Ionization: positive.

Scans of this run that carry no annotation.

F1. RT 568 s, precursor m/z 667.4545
667.4515, 999 / 665.4708, 176 / 665.4138, 125 / 665.3520, 61 / 611.9924, 61 / 607.3947, 61 / 553.8612, 72 / 547.3267, 65 / 497.3227, 80 / 497.2697, 112 / 479.2887, 57 / 444.4009, 57 / 441.2509, 57 / 412.2345, 57 / 325.8947, 65 / 302.7059, 67 / 302.2156, 78 / 288.7244, 67 / 286.0504, 61 / 214.1399, 67 / 177.1264, 86 / 108.0872, 67

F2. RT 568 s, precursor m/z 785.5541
785.5493, 999 / 783.5043, 172 / 783.0274, 90 / 782.5349, 309 / 782.2845, 117 / 782.0330, 329 / 781.6434, 96 / 781.5189, 102 / 754.5189, 131 / 730.4958, 105 / 694.4694, 96 / 632.4200, 87 / 615.3280, 102 / 613.6196, 84 / 527.5486, 102 / 487.8355, 105 / 403.7917, 102 / 402.7195, 82 / 371.2459, 87 / 339.1605, 99 / 273.1879, 84 / 117.0902, 224

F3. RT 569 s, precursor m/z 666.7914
666.7871, 999 / 664.4703, 191 / 663.9566, 107 / 663.5129, 184 / 663.4507, 402 / 605.3415, 130 / 586.3687, 134 / 552.3267, 115 / 501.3532, 130 / 480.3772, 138 / 476.3185, 111 / 430.2964, 119 / 424.9676, 107 / 336.8021, 130 / 309.2349, 111 / 308.2097, 134 / 296.1264, 126 / 244.1554, 107 / 214.1388, 188 / 188.1529, 130 / 177.1336, 134 / 97.0619, 107

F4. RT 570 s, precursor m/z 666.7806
666.7825, 999 / 664.4496, 537 / 663.4718, 559 / 663.3969, 290 / 662.9646, 408 / 648.1016, 344 / 633.9374, 333 / 610.8984, 290 / 507.1519, 290 / 499.3426, 311 / 495.2692, 795 / 487.3241, 344 / 415.3032, 322 / 355.9035, 344 / 345.2937, 311 / 311.1448, 376 / 306.1997, 355 / 257.2773, 365 / 255.1503, 397 / 213.1156, 419 / 206.1388, 451 / 103.0858, 344

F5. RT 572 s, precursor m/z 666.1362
664.4601, 999 / 663.4811, 547 / 663.3539, 473 / 661.9479, 358 / 592.3505, 273 / 551.3395, 263 / 497.3314, 389 / 497.2913, 315 / 496.8315, 252 / 495.2661, 326 / 467.1152, 263 / 465.8003, 273 / 428.3647, 263 / 389.2230, 252 / 381.9429, 347 / 380.7542, 284 / 329.2024, 294 / 327.0699, 547 / 195.8087, 337 / 167.0639, 273 / 157.1021, 252 / 116.0868, 252

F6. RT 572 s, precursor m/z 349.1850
349.1859, 999 / 347.2101, 20 / 347.1665, 68 / 334.2040, 21 / 312.2311, 19 / 307.1037, 23 / 303.1036, 30 / 290.9721, 29 / 289.1053, 21 / 233.1526, 24 / 175.1111, 27 / 175.0685, 30 / 132.9896, 23 / 89.0565, 39

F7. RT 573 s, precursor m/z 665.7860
663.4531, 999 / 663.3235, 366 / 648.2062, 477 / 605.1863, 433 / 600.9484, 366 / 536.3539, 300 / 439.2066, 611 / 413.2914, 300 / 385.1555, 300 / 383.1463, 366 / 325.2060, 311 / 291.1261, 466 / 284.8137, 588 / 267.1545, 311 / 247.8210, 322 / 206.1412, 333 / 188.0646, 322 / 186.1250, 522 / 177.1174, 455 / 162.0951, 355 / 157.1261, 388 / 117.0915, 666

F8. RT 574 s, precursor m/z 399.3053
399.3084, 999 / 397.3316, 56 / 397.2906, 50 / 397.2040, 70 / 382.3981, 48 / 377.9998, 213 / 368.0006, 166 / 358.0065, 55 / 356.9519, 34 / 291.2723, 34 / 204.9778, 38 / 188.9585, 32 / 185.0673, 36 / 173.0922, 32 / 159.9833, 36 / 151.1193, 31 / 150.9572, 30 / 148.1257, 36 / 137.0528, 32 / 133.9776, 35 / 133.1060, 30 / 117.9569, 37

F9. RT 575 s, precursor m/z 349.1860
349.1835, 999 / 347.1586, 49 / 333.2063, 24 / 305.1391, 36 / 289.1263, 23 / 283.0101, 25 / 233.0440, 28

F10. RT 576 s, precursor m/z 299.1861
299.1824, 999 / 297.1938, 115 / 264.1240, 51 / 253.1766, 64 / 253.0317, 46 / 213.0157, 54 / 167.1432, 46 / 157.0727, 59 / 89.0595, 51

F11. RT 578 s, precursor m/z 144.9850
144.9816, 375 / 131.9622, 172 / 121.9667, 999

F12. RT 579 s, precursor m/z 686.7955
685.1810, 213 / 684.9688, 572 / 684.8234, 251 / 684.4851, 490 / 684.3738, 226 / 683.9808, 578 / 683.5381, 182 / 683.4799, 999 / 682.9421, 201 / 663.8755, 232 / 595.8519, 195 / 573.6489, 182 / 496.3163, 188 / 398.2683, 201 / 397.3399, 188 / 385.0411, 176 / 283.1504, 226 / 267.1747, 201 / 254.1760, 245 / 234.1496, 201 / 186.1221, 182 / 157.1228, 207

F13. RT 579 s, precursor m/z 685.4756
683.4808, 999 / 682.7985, 194 / 682.5579, 153 / 681.9551, 165 / 643.1425, 153 / 595.7205, 159 / 495.3228, 217 / 455.3506, 170 / 441.0124, 141 / 409.2553, 182 / 407.3230, 153 / 403.2558, 182 / 387.2374, 153 / 369.3012, 147 / 309.8541, 141 / 258.9507, 153 / 175.1340, 200 / 173.1540, 165 / 157.1137, 188 / 115.9653, 141 / 115.0886, 223 / 101.0940, 153

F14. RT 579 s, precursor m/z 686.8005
686.7991, 999 / 684.9841, 91 / 684.4586, 184 / 683.9810, 335 / 683.5475, 105 / 683.4864, 277 / 683.4421, 223 / 641.4067, 76 / 579.4222, 127 / 364.2423, 83 / 352.1333, 78 / 305.2047, 100 / 267.1736, 81 / 235.1606, 73 / 217.1012, 100 / 193.7742, 91 / 190.9005, 83 / 189.0624, 81 / 173.1173, 88 / 166.1332, 81 / 157.0479, 81 / 117.0940, 98

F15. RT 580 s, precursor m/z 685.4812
683.9721, 354 / 683.4900, 999 / 682.9739, 425 / 682.4293, 213 / 681.9699, 393 / 680.9332, 193 / 658.4441, 187 / 629.4308, 297 / 561.3878, 193 / 547.6833, 213 / 403.2513, 206 / 356.1696, 226 / 346.1354, 245 / 305.1508, 187 / 294.9914, 206 / 291.2171, 180 / 255.2553, 213 / 190.9030, 187 / 186.1299, 187 / 185.1200, 219 / 167.0892, 258 / 166.0929, 187

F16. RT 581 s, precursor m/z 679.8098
678.1246, 202 / 677.8011, 176 / 677.4642, 624 / 677.3041, 132 / 677.1208, 779 / 676.9542, 148 / 676.8347, 148 / 676.7826, 999 / 676.4658, 120 / 660.6584, 139 / 612.4089, 132 / 553.3762, 113 / 524.3916, 120 / 380.2560, 113 / 302.2062, 148 / 267.1727, 148 / 248.1658, 154 / 214.1420, 208 / 186.1243, 350 / 117.0881, 243 / 115.0720, 154 / 81.0309, 132

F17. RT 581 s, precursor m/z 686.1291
684.4767, 401 / 684.2733, 142 / 684.1469, 137 / 683.9738, 999 / 683.5662, 167 / 683.4799, 821 / 667.7588, 147 / 627.4565, 142 / 552.9557, 137 / 415.8358, 132 / 403.2482, 213 / 389.2512, 132 / 325.2193, 177 / 302.2096, 127 / 269.0409, 142 / 247.8263, 162 / 231.0669, 147 / 228.8116, 243 / 183.1225, 127 / 173.1200, 122 / 173.0983, 162 / 115.0758, 137

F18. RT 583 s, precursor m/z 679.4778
677.9431, 134 / 677.7897, 718 / 677.4551, 952 / 677.2125, 114 / 677.1225, 999 / 676.9912, 134 / 676.7846, 811 / 676.4759, 124 / 622.7266, 104 / 614.4443, 131 / 525.8506, 111 / 364.2650, 137 / 329.7297, 144 / 318.2496, 104 / 267.1772, 205 / 247.8245, 305 / 228.8178, 114 / 214.1367, 268 / 186.1053, 124 / 157.1203, 148 / 115.0740, 104 / 99.0793, 201

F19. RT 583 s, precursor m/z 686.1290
686.1290, 999 / 684.4907, 274 / 684.3417, 268 / 684.1748, 150 / 683.9871, 446 / 683.4794, 548 / 683.0578, 177 / 682.4671, 215 / 681.1548, 274 / 650.0283, 199 / 613.9214, 172 / 583.9106, 156 / 496.3233, 172 / 383.2549, 183 / 322.2487, 150 / 306.2103, 204 / 270.2155, 150 / 267.0673, 166 / 247.0525, 177 / 186.1232, 145 / 175.1322, 145 / 175.0597, 177

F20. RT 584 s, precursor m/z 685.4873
685.4885, 404 / 683.9854, 682 / 683.9299, 333 / 683.4894, 999 / 682.4743, 547 / 681.7887, 246 / 677.4872, 317 / 633.6053, 190 / 631.9044, 190 / 572.3692, 246 / 558.3050, 198 / 516.2232, 230 / 503.3114, 206 / 499.6689, 182 / 383.2558, 238 / 373.0814, 198 / 305.8603, 222 / 293.1713, 222 / 262.2543, 301 / 227.1200, 270 / 213.1499, 214 / 117.0917, 190

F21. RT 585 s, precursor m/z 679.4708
677.7878, 251 / 677.4475, 375 / 677.1205, 999 / 676.7927, 421 / 676.4726, 155 / 661.4477, 88 / 640.4330, 96 / 496.8469, 106 / 437.7849, 108 / 429.0039, 84 / 368.2373, 78 / 340.2325, 86 / 322.7258, 80 / 287.1853, 96 / 267.1816, 189 / 247.8304, 237 / 217.0814, 76 / 215.1463, 146 / 186.1221, 102 / 175.1367, 98 / 117.0928, 130 / 101.0959, 110

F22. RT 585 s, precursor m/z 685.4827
683.9694, 280 / 683.4836, 999 / 682.4789, 244 / 682.1300, 172 / 643.1610, 190 / 642.9562, 166 / 603.1329, 161 / 582.6160, 166 / 519.1469, 161 / 505.3221, 178 / 496.3026, 184 / 385.1719, 161 / 360.2587, 166 / 351.2437, 208 / 328.1775, 208 / 306.2092, 220 / 274.2134, 166 / 267.1675, 172 / 233.1734, 274 / 185.1274, 238 / 118.0935, 256 / 117.0928, 375

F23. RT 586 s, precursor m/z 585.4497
585.4506, 999 / 583.5565, 47 / 583.3627, 89 / 583.3172, 70 / 530.3975, 70 / 487.3544, 40 / 455.9929, 47 / 377.1584, 51 / 361.0160, 45 / 341.0564, 47 / 308.3103, 60 / 275.1339, 60 / 265.1293, 64 / 264.2301, 51 / 249.1408, 49 / 241.2009, 89 / 217.0980, 47 / 173.0807, 53 / 169.0770, 60 / 145.9074, 49 / 123.0471, 108 / 111.0808, 55

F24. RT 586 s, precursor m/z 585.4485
585.4477, 999 / 583.4087, 40 / 583.3831, 42 / 583.2642, 35 / 558.0121, 31 / 544.9997, 31 / 529.3643, 37 / 525.8741, 47 / 520.4076, 36 / 468.2324, 27 / 428.9885, 24 / 361.1596, 25 / 315.2952, 30 / 287.9559, 28 / 279.2878, 27 / 279.1162, 31 / 270.2094, 26 / 194.0148, 26 / 191.0738, 26 / 190.9029, 42 / 135.9682, 28 / 109.0675, 30

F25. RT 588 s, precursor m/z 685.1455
683.5261, 550 / 683.4796, 999 / 681.9570, 724 / 681.4271, 405 / 679.7862, 463 / 679.4210, 463 / 670.9592, 854 / 604.8892, 405 / 603.4086, 449 / 554.8686, 463 / 448.2949, 536 / 447.2854, 405 / 377.0237, 492 / 339.1371, 478 / 283.2650, 507 / 254.1131, 405 / 228.8072, 507 / 186.1249, 434 / 175.1349, 478 / 173.1156, 463 / 117.0894, 420 / 89.0584, 463

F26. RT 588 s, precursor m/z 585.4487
585.4480, 999 / 583.3870, 73 / 563.5498, 32 / 537.9935, 29 / 417.1057, 27 / 360.9639, 31 / 329.9710, 27 / 319.1463, 31 / 310.3116, 27 / 309.0544, 32 / 295.9811, 29 / 283.2698, 39 / 248.8537, 27 / 215.0327, 32 / 209.0803, 34 / 192.0766, 27 / 190.9175, 27 / 177.1263, 31 / 175.0446, 31 / 164.0721, 35 / 99.0845, 44 / 80.9482, 32

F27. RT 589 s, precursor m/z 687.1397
687.1354, 999 / 685.4399, 106 / 684.9536, 63 / 684.8010, 28 / 684.4780, 102 / 683.9786, 50 / 683.4745, 34 / 640.4005, 28 / 634.6531, 34 / 611.9130, 27 / 548.8479, 28 / 467.3051, 36 / 389.2445, 45 / 301.0592, 33 / 273.1632, 27 / 233.1715, 48 / 215.1491, 27 / 206.1371, 27 / 186.1236, 28 / 185.1272, 36 / 185.1062, 34 / 117.0950, 40

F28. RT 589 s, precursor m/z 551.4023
551.4041, 999 / 548.3520, 99 / 548.0996, 112 / 548.0446, 60 / 544.0224, 52 / 537.3954, 96 / 511.0385, 49 / 507.9994, 52 / 482.9800, 55 / 474.4820, 68 / 381.0145, 77 / 371.2472, 68 / 345.2763, 57 / 310.1492, 60 / 290.0707, 79 / 268.9823, 57 / 267.1539, 112 / 264.2959, 68 / 235.0966, 60 / 223.0858, 85 / 181.0505, 49 / 179.0654, 79

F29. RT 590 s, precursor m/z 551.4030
551.4027, 999 / 549.3305, 111 / 548.3464, 48 / 529.2644, 46 / 504.2925, 44 / 475.0488, 44 / 455.3868, 70 / 403.2069, 56 / 389.2617, 56 / 323.1403, 46 / 316.9993, 52 / 298.3496, 50 / 293.1646, 60 / 261.0697, 44 / 260.8223, 46 / 247.0931, 46 / 243.1446, 66 / 216.0976, 66 / 209.0765, 42 / 137.0575, 44 / 135.0470, 42 / 80.9477, 83

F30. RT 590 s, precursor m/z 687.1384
687.1356, 999 / 685.5768, 37 / 685.4282, 99 / 685.3505, 39 / 685.2013, 48 / 685.1616, 34 / 684.5051, 51 / 672.4152, 47 / 659.2037, 35 / 653.1400, 41 / 612.4058, 65 / 563.3702, 54 / 519.4440, 38 / 443.2395, 41 / 340.9562, 33 / 332.2247, 45 / 295.1517, 40 / 291.2107, 33 / 288.6909, 37 / 273.0403, 39 / 247.8231, 39 / 117.0935, 33
